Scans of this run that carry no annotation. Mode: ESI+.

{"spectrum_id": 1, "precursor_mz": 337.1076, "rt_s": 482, "productMz": [103.0813,114.1008,202.8963,208.9222,242.8452,281.1033,300.8058,331.8803,337.1086], "abundance": [0.046,0.048,0.048,0.069,0.044,0.053,0.050,0.034,1.000]}

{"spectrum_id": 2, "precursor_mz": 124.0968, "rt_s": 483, "productMz": [115.9739,116.9613,116.9851], "abundance": [0.500,0.583,1.000]}

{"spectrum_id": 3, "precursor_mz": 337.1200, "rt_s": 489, "productMz": [138.9085,213.1141,242.8527,276.8750,292.8367,297.1491], "abundance": [0.500,0.500,0.500,0.562,0.625,1.000]}

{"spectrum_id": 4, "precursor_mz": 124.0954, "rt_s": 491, "productMz": [76.3276,124.0930], "abundance": [0.034,1.000]}

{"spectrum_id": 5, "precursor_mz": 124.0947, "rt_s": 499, "productMz": [83.0669,116.9816,124.0926], "abundance": [0.023,0.021,1.000]}

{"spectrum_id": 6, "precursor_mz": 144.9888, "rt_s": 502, "productMz": [121.9711,123.9787,131.9674,144.9869], "abundance": [1.000,0.033,0.159,0.116]}

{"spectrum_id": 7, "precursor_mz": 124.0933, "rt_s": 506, "productMz": [83.0644,124.0929], "abundance": [0.009,1.000]}

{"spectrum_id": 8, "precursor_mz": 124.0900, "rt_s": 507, "productMz": [82.0724,83.0678,115.9709,116.9723,124.0926], "abundance": [0.010,0.022,0.010,0.016,1.000]}

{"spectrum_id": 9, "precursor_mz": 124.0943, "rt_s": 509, "productMz": [83.0690,84.0689,96.0873,115.9699,116.9793,122.1044,124.0932], "abundance": [0.008,0.009,0.010,0.034,0.017,0.008,1.000]}

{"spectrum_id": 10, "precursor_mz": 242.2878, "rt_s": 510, "productMz": [85.1057,107.9727,160.0913,162.9110,166.1746,198.2211,242.2891], "abundance": [0.041,0.073,0.055,0.041,0.033,0.043,1.000]}

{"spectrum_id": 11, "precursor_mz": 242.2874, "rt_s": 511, "productMz": [85.1105,175.9589,184.8738,198.0900,200.9014,206.9037,233.8970], "abundance": [0.923,0.731,0.807,0.654,1.000,0.769,0.884]}

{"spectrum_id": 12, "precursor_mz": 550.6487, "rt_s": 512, "productMz": [140.0770,142.9436,164.0166,184.8926,185.8926,190.9088,215.1452,261.1605,270.9261,276.9330,280.9026,281.2989,282.2761,288.1054,294.0410,298.3488,313.2948,336.9887,342.7334,360.2124,363.1935,370.8847,371.2321,382.7513,456.7590,457.8340,463.2772,472.1140,476.2852,477.6732,493.2719,502.9998,513.0015,547.2691,548.2386,548.4316], "abundance": [0.367,0.383,0.350,0.833,0.333,1.000,0.467,0.467,0.317,0.367,0.333,0.300,0.600,0.367,0.350,0.833,0.450,0.383,0.350,0.333,0.583,0.433,0.367,0.350,0.450,0.400,0.417,0.700,0.367,0.333,0.450,0.650,0.367,0.317,0.300,0.450]}

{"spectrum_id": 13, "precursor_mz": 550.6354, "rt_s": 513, "productMz": [90.9846,125.0642,169.0415,204.1581,216.9251,240.9758,242.8484,243.8598,271.1537,289.0186,298.3528,316.9553,325.8120,352.7968,352.9030,382.7658,384.7250,385.1684,385.7342,433.0522,434.1485,446.7067,447.7133,500.4196,500.4642,530.8621,535.5173,547.3448,547.4735,548.9161,550.6299], "abundance": [0.056,0.030,0.040,0.029,0.030,0.026,0.035,0.052,0.032,0.027,0.137,0.029,0.032,0.037,0.035,0.046,0.027,0.036,0.052,0.027,0.052,0.026,0.027,0.026,0.029,0.039,0.029,0.033,0.037,0.029,1.000]}

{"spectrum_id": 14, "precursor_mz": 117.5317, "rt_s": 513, "productMz": [75.0580,94.9486], "abundance": [1.000,0.733]}

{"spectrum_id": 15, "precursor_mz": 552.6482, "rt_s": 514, "productMz": [80.9554,90.9813,107.9728,127.0436,184.8940,190.9034,213.1157,216.9251,226.9553,232.0633,240.8887,248.0418,255.0365,282.2855,284.8055,291.1212,298.3502,313.1560,342.7713,384.6882,384.7455,384.9333,385.7458,386.7411,388.8142,424.7278,426.1409,426.8058,437.2025,444.7108,495.7464,505.6926,548.8283,550.4243,550.5183,550.6304], "abundance": [0.114,0.040,0.046,0.052,0.078,0.052,0.036,0.066,0.050,0.042,0.044,0.038,0.038,0.084,0.032,0.052,0.072,0.066,0.032,0.034,0.086,0.040,0.038,0.062,0.072,0.032,0.038,0.038,0.044,0.068,0.038,0.032,0.034,0.058,0.050,1.000]}

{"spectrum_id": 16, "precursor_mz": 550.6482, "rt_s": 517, "productMz": [87.0406,175.1402,184.8939,186.9456,190.9073,235.9973,244.8455,244.9876,280.2615,283.2860,284.7826,285.0987,297.2730,298.3522,299.3453,300.2890,302.8004,303.8285,309.1726,314.9914,339.1648,344.7700,371.3324,384.9473,403.7327,415.1466,420.8083,428.7341,466.6804,487.3213,547.5042], "abundance": [0.262,0.310,0.405,0.214,0.357,0.274,0.250,0.321,0.310,0.298,0.286,0.274,0.393,1.000,0.262,0.274,0.262,0.250,0.226,0.202,0.381,0.274,0.381,0.262,0.262,0.274,0.333,0.286,0.250,0.286,0.262]}

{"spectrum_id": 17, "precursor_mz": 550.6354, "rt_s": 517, "productMz": [87.0476,90.9822,95.0927,117.0996,120.9725,135.1255,190.8629,190.8841,190.9021,191.8832,218.9270,229.1923,233.1758,248.8672,282.2904,284.7592,286.8582,291.2171,298.3487,299.3569,304.0157,346.7882,351.1792,364.9155,392.3534,418.7927,420.3635,465.6951,470.6869,486.6805,504.6705,513.4281,547.2635,547.6613,548.8933,550.6335], "abundance": [0.080,0.075,0.052,0.047,0.077,0.058,0.064,0.072,0.050,0.061,0.052,0.075,0.072,0.055,0.061,0.072,0.097,0.055,0.097,0.108,0.047,0.052,0.058,0.055,0.050,0.047,0.052,0.058,0.052,0.047,0.064,0.097,0.080,0.047,0.050,1.000]}

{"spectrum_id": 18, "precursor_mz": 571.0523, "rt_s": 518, "productMz": [82.9548,107.9768,117.1004,163.9128,165.0529,175.0368,184.8972,200.9473,226.9531,238.0873,244.8470,252.8826,267.1783,282.2880,284.3120,284.8181,300.8050,303.8251,327.9500,342.7670,352.8318,353.8089,400.7245,404.7341,409.1401,412.9265,436.8603,482.7785,483.2475,509.6768,520.7164,526.9124,568.5287,568.5677,569.4496,571.0565], "abundance": [0.139,0.172,0.082,0.086,0.094,0.082,0.205,0.254,0.107,0.086,0.123,0.127,0.148,0.143,0.094,0.107,0.098,0.107,0.086,0.119,0.098,0.156,0.098,0.111,0.094,0.090,0.107,0.082,0.127,0.090,0.111,0.111,0.143,0.459,0.107,1.000]}

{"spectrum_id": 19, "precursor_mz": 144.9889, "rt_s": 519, "productMz": [84.9676,117.9840,121.9723,122.9740,123.9688,128.9742,131.9706,138.9632,144.9878], "abundance": [0.025,0.024,1.000,0.046,0.059,0.027,0.212,0.032,0.194]}

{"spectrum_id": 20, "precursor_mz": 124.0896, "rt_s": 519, "productMz": [83.0675,124.0929], "abundance": [0.028,1.000]}

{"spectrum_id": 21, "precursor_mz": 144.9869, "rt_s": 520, "productMz": [86.9527,121.9725,122.9725,123.8548,123.9694,131.9673,132.9714,133.9689,144.9870], "abundance": [0.027,1.000,0.020,0.016,0.112,0.122,0.021,0.016,0.218]}

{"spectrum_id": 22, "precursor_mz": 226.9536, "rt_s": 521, "productMz": [90.9841,116.9673,119.9836,142.9921,143.9582,158.9668,159.9703,160.9722,161.9460,168.1168,185.1177,202.8955,202.9852,226.9546], "abundance": [1.000,0.076,0.079,0.059,0.065,0.405,0.068,0.054,0.105,0.054,0.074,0.085,0.054,0.065]}

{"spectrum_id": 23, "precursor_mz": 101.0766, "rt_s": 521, "productMz": [90.5350,98.0129,101.0780], "abundance": [0.072,0.047,1.000]}

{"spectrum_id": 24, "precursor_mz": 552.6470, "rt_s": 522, "productMz": [80.9557,87.0553,158.9687,184.8989,186.1162,188.9358,190.9111,195.0027,198.9634,215.1392,216.9234,218.9222,233.1850,243.9326,250.8582,282.8209,298.3517,299.3521,302.8249,317.0051,340.7886,342.7779,350.8005,383.0091,384.7444,384.9611,449.6670,486.6826,488.0640,508.6797,508.8368,531.4058,550.2363,550.6340,551.0558,552.6392], "abundance": [0.079,0.048,0.093,0.052,0.046,0.054,0.056,0.066,0.048,0.060,0.110,0.039,0.050,0.048,0.041,0.037,0.072,0.039,0.039,0.041,0.064,0.114,0.060,0.039,0.060,0.056,0.050,0.048,0.041,0.056,0.041,0.050,0.052,1.000,0.041,0.112]}

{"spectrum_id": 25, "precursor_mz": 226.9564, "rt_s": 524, "productMz": [90.9841,143.9624,158.9630,163.9697,184.2087,200.1257,220.9057], "abundance": [1.000,0.070,0.235,0.149,0.121,0.102,0.086]}

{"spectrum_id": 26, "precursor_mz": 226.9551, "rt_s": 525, "productMz": [90.9829,117.9877,128.0861,128.1474,158.9677,184.9735,187.9854,197.1073], "abundance": [1.000,0.059,0.065,0.065,0.148,0.065,0.048,0.067]}

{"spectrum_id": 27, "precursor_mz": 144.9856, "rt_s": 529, "productMz": [102.1094,121.9715,131.9683,144.9890], "abundance": [0.034,1.000,0.123,0.266]}

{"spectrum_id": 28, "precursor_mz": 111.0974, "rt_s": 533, "productMz": [79.0098,88.0126,89.0103,97.0164,98.0146,100.0207,106.0211,107.0181,109.0250,111.0988], "abundance": [0.095,0.400,0.191,1.000,0.338,0.074,0.843,0.089,0.068,0.501]}

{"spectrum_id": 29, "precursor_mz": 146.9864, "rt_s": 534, "productMz": [105.0484,121.9730,122.9529,123.9704,131.9595,133.9653,146.9845], "abundance": [0.028,0.063,0.033,1.000,0.021,0.068,0.195]}

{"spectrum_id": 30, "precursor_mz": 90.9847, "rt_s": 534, "productMz": [88.0120,88.5117], "abundance": [1.000,0.514]}

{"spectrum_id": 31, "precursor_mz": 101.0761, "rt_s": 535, "productMz": [89.0104,90.0119,98.0129,101.0770], "abundance": [0.058,0.052,0.071,1.000]}

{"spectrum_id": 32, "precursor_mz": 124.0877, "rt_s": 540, "productMz": [83.0721,102.9619,115.9709,116.9772,119.9641,121.9709], "abundance": [1.000,0.367,0.300,0.334,0.317,0.317]}

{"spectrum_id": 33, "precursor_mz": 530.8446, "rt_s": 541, "productMz": [89.0664,90.9851,158.9698,182.8494,184.8938,190.9028,192.9102,209.9164,226.9542,232.0984,294.9325,296.8797,324.8047,349.1857,354.8080,366.2316,421.2892,446.7138,447.1461,469.9830,497.4566,512.9229,529.2453,529.3445], "abundance": [0.101,0.159,0.156,0.081,0.308,0.257,0.055,0.110,1.000,0.058,0.084,0.117,0.058,0.071,0.088,0.075,0.055,0.088,0.068,0.058,0.055,0.058,0.058,0.097]}

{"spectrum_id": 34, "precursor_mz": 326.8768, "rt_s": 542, "productMz": [83.0958,85.1071,90.9843,115.9709,158.0753,158.9700,160.9702,162.9125,174.9624,180.9214,184.8975,216.8931,228.9058,234.9733,238.8808,245.8739,261.8948,262.8976,263.8893,267.1292,302.8241,302.9357,325.0134,325.2684], "abundance": [0.107,0.057,1.000,0.117,0.070,0.589,0.060,0.070,0.080,0.053,0.117,0.211,0.070,0.100,0.070,0.094,0.077,0.117,0.097,0.090,0.087,0.057,0.074,0.053]}

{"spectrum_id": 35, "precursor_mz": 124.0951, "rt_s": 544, "productMz": [83.0675,115.9696,116.9766,124.0929], "abundance": [0.014,0.016,0.012,1.000]}

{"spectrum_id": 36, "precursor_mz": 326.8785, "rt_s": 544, "productMz": [90.9845,91.9889,137.1043,158.9715,184.8940,190.8935,191.9100,200.8645,208.9129,233.9096,243.8925,246.8821,256.0968,260.0216,261.8966,262.9017,263.8963,324.9037], "abundance": [1.000,0.111,0.056,0.353,0.094,0.069,0.054,0.036,0.049,0.045,0.122,0.054,0.041,0.045,0.129,0.126,0.039,0.060]}

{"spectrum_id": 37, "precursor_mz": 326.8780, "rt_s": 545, "productMz": [90.9829,134.0018,158.9691,177.9850,184.8910,186.8988,190.9059,210.8900,213.9007,219.8912,220.8743,233.8962,239.1196,239.1886,242.0311,251.9181,252.7982,253.9040,261.8997,262.9014,263.8987,264.8893,284.7861,284.8158,285.9181,308.3048,310.3186,324.3438,325.3304], "abundance": [1.000,0.047,0.718,0.080,0.034,0.052,0.138,0.058,0.047,0.065,0.088,0.037,0.039,0.052,0.067,0.043,0.056,0.041,0.135,0.047,0.065,0.071,0.047,0.047,0.065,0.049,0.058,0.069,0.043]}

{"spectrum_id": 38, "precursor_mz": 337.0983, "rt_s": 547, "productMz": [97.1063,116.9766,133.9835,184.8939,205.0854,229.0091,230.1436,251.2421,258.2207,269.8606], "abundance": [0.751,0.594,0.938,0.531,1.000,0.500,0.563,0.844,0.719,0.563]}

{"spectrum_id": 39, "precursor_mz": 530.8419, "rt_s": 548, "productMz": [90.9852,118.9750,158.9662,159.9733,162.8958,170.0558,180.9937,184.8945,188.9334,191.9037,192.9435,209.9139,226.9235,226.9547,227.9597,268.9682,284.8212,291.1764,293.8738,306.8956,324.8092,340.9809,360.9917,361.1339,369.9631,392.9341,401.9453,422.7440,442.8421,446.7300,460.3276,462.8785,464.7129,485.1065,493.3808,528.0263], "abundance": [0.240,0.056,0.326,0.051,0.070,0.044,0.056,0.074,0.058,0.074,0.053,0.088,0.121,1.000,0.112,0.079,0.042,0.091,0.042,0.042,0.065,0.049,0.084,0.070,0.044,0.042,0.060,0.044,0.053,0.044,0.056,0.042,0.065,0.074,0.042,0.047]}

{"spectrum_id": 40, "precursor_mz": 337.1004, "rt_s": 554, "productMz": [86.1036,151.1526,164.0954,169.0370,198.9906,199.1151,208.9122,222.1219,259.1325,268.2616,273.1438,275.1669,335.2262,337.1042], "abundance": [0.104,0.052,0.130,0.075,0.072,0.088,0.055,0.091,0.068,0.068,0.072,0.140,0.147,1.000]}

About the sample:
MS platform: impact
Sample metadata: run type: standard; method: C18 reverse phase, ESI positive, Maxis Impact HD
Study: Malawi Legume Study
Tags: Stool, metabolomics
